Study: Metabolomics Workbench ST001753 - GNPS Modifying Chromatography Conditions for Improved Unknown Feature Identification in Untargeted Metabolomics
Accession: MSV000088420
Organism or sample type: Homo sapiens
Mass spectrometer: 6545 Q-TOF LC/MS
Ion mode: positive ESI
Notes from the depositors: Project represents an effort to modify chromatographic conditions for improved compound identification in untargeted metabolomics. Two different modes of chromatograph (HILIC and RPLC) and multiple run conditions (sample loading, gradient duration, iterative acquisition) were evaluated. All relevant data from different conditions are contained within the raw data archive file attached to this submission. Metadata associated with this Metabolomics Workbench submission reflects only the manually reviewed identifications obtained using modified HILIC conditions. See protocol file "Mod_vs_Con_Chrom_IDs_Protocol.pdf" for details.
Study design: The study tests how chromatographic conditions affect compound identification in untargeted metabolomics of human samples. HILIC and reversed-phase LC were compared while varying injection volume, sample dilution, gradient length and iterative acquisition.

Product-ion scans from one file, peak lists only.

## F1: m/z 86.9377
42.9656|0.10
53.9400|0.48
58.9388|0.10
58.9620|0.08
69.9350|0.85
70.9427|1.00

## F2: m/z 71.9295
42.0345|0.58
44.0500|0.48
55.9348|0.58
55.9564|0.11
56.0504|0.42
57.0577|0.24
70.0635|0.07
71.9290|1.00

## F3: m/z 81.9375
67.0420|1.00
81.9361|0.58

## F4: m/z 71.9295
41.0382|0.07
42.0344|0.73
44.0503|0.54
55.0554|0.13
55.9348|1.00
56.0507|0.12
57.0565|0.07
70.0665|0.10
71.9292|0.93

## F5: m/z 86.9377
43.0181|0.11
44.0579|0.15
53.9375|0.05
57.9403|0.04
69.9339|1.00
70.9420|0.21

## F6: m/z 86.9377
42.0419|0.12
44.9917|0.04
53.9393|0.31
56.9424|0.39
57.9307|0.03
68.9241|0.12
69.9336|0.97
70.9424|1.00
72.9364|0.12

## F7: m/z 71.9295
41.0400|0.07
42.0341|0.50
44.0130|0.10
44.0501|0.84
55.0547|0.05
55.9349|0.67
55.9529|0.10
56.5678|0.06
57.0574|0.49
71.9294|1.00

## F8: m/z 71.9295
42.0341|0.64
44.0501|1.00
44.2934|0.06
55.0544|0.26
55.8016|0.03
55.9344|0.34
55.9575|0.07
56.0499|0.34
57.0582|0.20
71.9301|0.92

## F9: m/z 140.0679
51.9391|0.12
54.9475|1.00
57.9340|0.13
67.0302|0.19
67.9330|0.16
83.9316|0.34
95.9722|0.21
96.0775|0.47
98.9365|0.24
121.9507|0.31

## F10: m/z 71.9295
42.0347|0.31
44.0503|0.71
44.2428|0.04
55.0549|0.17
55.9348|0.50
55.9562|0.11
56.0499|0.11
57.0568|0.56
58.0633|0.08
71.9299|1.00

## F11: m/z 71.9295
42.0343|0.95
43.0558|0.16
44.0503|0.43
46.1400|0.12
55.9344|1.00
56.0504|0.26
57.0581|0.37
70.0670|0.09
71.9300|0.95

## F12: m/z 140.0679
51.9396|0.09
54.9474|1.00
67.9344|0.07
70.9406|0.13
83.9313|0.32
95.9747|0.11
96.0788|0.45
98.9350|0.11
98.9632|0.10
121.9528|0.11

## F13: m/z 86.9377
44.0129|0.12
53.9391|0.04
56.9419|0.09
58.0651|0.16
58.9611|0.12
69.9339|1.00
70.0275|0.07
70.9424|0.41

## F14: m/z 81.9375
40.9879|1.00
41.0144|0.04
55.9342|0.36
67.0401|0.24

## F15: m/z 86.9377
53.9408|0.14
55.9335|0.03
57.9335|0.22
57.9475|0.04
69.9343|1.00
70.9422|0.59
86.9356|0.10

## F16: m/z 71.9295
42.0349|1.00
44.0505|0.92
44.5106|0.05
55.9348|0.62
55.9588|0.16
56.0492|0.19
57.0566|0.43
70.0648|0.15
71.9304|0.87

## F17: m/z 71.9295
42.0340|0.28
43.9510|0.05
44.0506|1.00
55.0522|0.20
55.9350|1.00
55.9576|0.12
56.0499|0.26
57.0579|0.64
70.0648|0.29
71.9301|0.96

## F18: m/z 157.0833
52.9481|0.57
56.9427|0.27
57.0700|0.29
57.9338|0.32
72.9867|0.28
83.9308|1.00
92.9659|0.22
96.9373|0.42
111.9600|0.33
120.9536|0.32

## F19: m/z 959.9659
337.8889|0.02
895.4768|0.05
959.9620|1.00

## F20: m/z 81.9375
46.5089|0.85
67.0427|0.12
67.9515|0.06
81.9366|1.00

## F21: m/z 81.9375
54.9469|1.00
79.9424|0.44

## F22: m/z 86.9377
53.9375|0.13
58.9409|0.15
69.9330|1.00
70.9420|0.42
72.9359|0.15

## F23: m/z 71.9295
42.0348|0.37
44.0494|0.72
55.0549|0.46
55.9347|1.00
56.0497|0.42
57.0574|0.56
70.0640|0.11
71.9297|0.66

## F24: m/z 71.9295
40.0909|0.03
42.0338|0.16
44.0499|0.53
55.9349|0.16
55.9566|0.08
56.0131|0.06
56.0502|0.17
57.0574|0.14
71.9295|1.00

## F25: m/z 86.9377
44.0118|0.05
53.9396|0.12
56.9398|0.05
57.9339|0.14
58.0595|0.13
59.0064|0.04
69.9342|1.00
70.9420|0.79
86.9358|0.08

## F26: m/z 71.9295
42.0338|0.96
44.0218|0.12
44.0514|0.76
55.9347|0.75
55.9556|0.16
56.0491|0.14
57.0576|0.09
70.0644|0.08
71.9285|1.00

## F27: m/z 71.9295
42.0340|0.93
44.0501|0.76
54.0315|0.08
55.0550|0.18
55.6324|0.05
55.9349|0.47
56.0497|0.81
57.0572|0.40
70.0676|0.10
71.9288|1.00

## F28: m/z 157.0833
51.9405|0.43
52.9482|0.91
66.9414|0.35
72.9354|0.44
96.9384|1.00
100.9305|0.25
112.9562|0.35
120.9529|0.44
124.8861|0.27
138.9508|0.37

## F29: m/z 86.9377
53.9390|0.24
55.9339|0.09
58.0642|0.07
69.9342|0.80
70.9422|1.00

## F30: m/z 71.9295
42.0342|0.46
44.0503|0.84
55.0547|0.39
55.9357|0.38
56.0492|0.17
57.0575|0.46
70.0658|0.16
71.9289|1.00

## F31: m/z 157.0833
52.9478|0.69
57.9355|0.73
81.9445|0.58
83.9414|0.98
92.9643|0.71
93.9458|0.62
94.9780|0.92
120.9503|0.55
125.8706|1.00
138.9520|0.75

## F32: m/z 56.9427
55.9348|1.00
56.9424|0.30
56.9650|0.14

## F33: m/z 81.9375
41.0376|0.22
78.0397|0.66
81.9382|1.00

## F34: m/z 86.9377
44.9922|0.11
53.9400|0.31
55.9326|0.08
56.9428|0.14
58.9412|0.12
69.9344|1.00
70.9419|0.36
72.0453|0.08
86.9385|0.18

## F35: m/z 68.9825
40.4940|1.00
42.0332|0.38
55.9340|0.10

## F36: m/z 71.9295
42.0342|0.58
44.0501|1.00
55.0532|0.05
55.9345|0.63
55.9572|0.39
56.0494|0.34
56.3579|0.04
57.0577|0.37
70.0648|0.21
71.9291|0.56

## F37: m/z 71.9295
42.0343|1.00
42.2316|0.04
44.0502|0.72
55.0537|0.15
55.9347|0.38
55.9568|0.20
56.0489|0.10
56.9344|0.03
57.0571|0.11
71.9293|0.57

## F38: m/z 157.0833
43.0186|0.21
51.9392|0.27
52.9473|0.24
72.9868|0.44
96.9350|0.20
96.9665|0.43
112.9514|0.23
120.9528|1.00
127.0301|0.26
140.9672|0.51

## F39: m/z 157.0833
56.9651|0.40
60.9858|0.17
72.9866|0.20
83.9290|0.43
87.9277|0.30
92.9674|0.28
96.9369|0.98
102.9555|0.16
112.9027|0.20
138.9499|1.00

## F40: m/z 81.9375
40.9877|0.42
67.9521|1.00
67.9804|0.05

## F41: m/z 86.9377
42.9672|0.41
47.9593|0.03
53.9389|0.32
55.9318|0.11
69.9341|0.96
69.9642|0.04
70.9417|1.00

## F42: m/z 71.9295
42.0345|0.63
44.0135|0.05
44.0500|1.00
55.0537|0.07
55.9345|0.65
56.0499|0.35
56.5027|0.07
57.0580|0.05
70.0647|0.25
71.9293|0.39

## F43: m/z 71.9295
40.4120|0.04
42.0341|1.00
43.0425|0.09
44.0501|0.98
55.0549|0.55
55.9347|0.55
55.9564|0.12
56.9634|0.06
57.0574|0.64
71.9293|0.60

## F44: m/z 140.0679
54.9474|1.00
67.9346|0.14
70.9408|0.13
81.0554|0.09
83.9307|0.37
95.9737|0.32
96.0781|0.55
98.9313|0.03
121.9538|0.17
122.9469|0.08

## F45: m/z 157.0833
52.9480|0.70
68.9801|0.43
70.9578|0.45
72.9867|0.40
83.9288|0.97
92.9669|0.98
94.9460|0.34
96.9387|1.00
115.9609|0.53
124.9523|0.36

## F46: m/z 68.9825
40.9875|0.38
41.0386|0.85
41.5434|0.16
42.0336|1.00
54.0340|0.46
65.9630|0.26

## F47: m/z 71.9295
42.0346|0.67
43.9531|0.32
44.0495|0.31
53.8451|0.19
55.0544|0.26
55.9341|0.43
55.9572|0.15
57.0576|0.76
70.0641|0.30
71.9300|1.00

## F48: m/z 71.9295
42.0346|1.00
44.0500|0.91
55.0537|0.07
55.9349|0.77
55.9556|0.07
56.0502|0.13
56.4171|0.11
57.0580|0.25
70.0638|0.15
71.9297|0.64

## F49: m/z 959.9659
281.3870|0.01
634.0609|0.03
904.4272|0.02
959.9656|1.00

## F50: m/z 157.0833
56.9424|0.47
58.0638|0.33
70.9421|0.27
72.9390|0.15
72.9872|0.39
83.9312|0.93
96.9376|0.43
120.9517|0.06
130.0687|0.19
138.9509|1.00

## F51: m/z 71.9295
42.0343|1.00
44.0502|0.64
44.0750|0.04
55.9352|0.54
56.0497|0.44
57.0574|0.31
70.0656|0.23
71.9291|0.57

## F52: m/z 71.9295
42.0343|0.57
44.0499|1.00
55.0537|0.24
55.9342|0.13
57.0573|0.65
70.0664|0.16
71.9299|0.67

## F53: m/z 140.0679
54.9479|1.00
57.9347|0.11
67.9365|0.16
81.0538|0.12
83.9311|0.53
95.9724|0.19
96.0786|0.36
98.9392|0.12
111.9449|0.17
121.9538|0.22

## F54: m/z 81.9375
49.9874|1.00
50.0160|0.04
53.0370|0.82
63.9778|0.71

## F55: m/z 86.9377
53.9392|0.14
57.9335|0.05
58.0536|0.09
69.9337|1.00
70.9423|0.38

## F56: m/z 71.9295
42.0343|0.60
44.0501|0.48
55.0538|0.11
55.9346|0.67
56.0486|0.25
57.0589|0.30
70.0634|0.11
71.9301|1.00

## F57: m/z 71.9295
42.0342|0.08
43.0525|0.05
43.9529|0.07
44.0500|1.00
55.0543|0.08
55.9344|0.15
55.9553|0.05
56.0497|0.14
57.0587|0.22
71.9297|0.68

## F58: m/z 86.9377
41.0393|0.10
53.9387|0.17
55.9340|0.06
56.9429|0.22
57.9325|0.11
58.9398|0.10
69.9341|1.00
70.9419|0.79

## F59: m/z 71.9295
42.0342|0.50
44.0503|0.53
44.2947|0.04
55.0559|0.08
55.9348|1.00
55.9562|0.30
56.0493|0.22
56.3035|0.03
57.0580|0.54
71.9297|0.56

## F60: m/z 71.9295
42.0355|0.66
44.0127|0.04
44.0501|0.81
45.7083|0.03
53.9671|0.24
55.0550|0.53
55.9352|1.00
56.0491|0.43
57.0578|0.63
71.9290|0.79
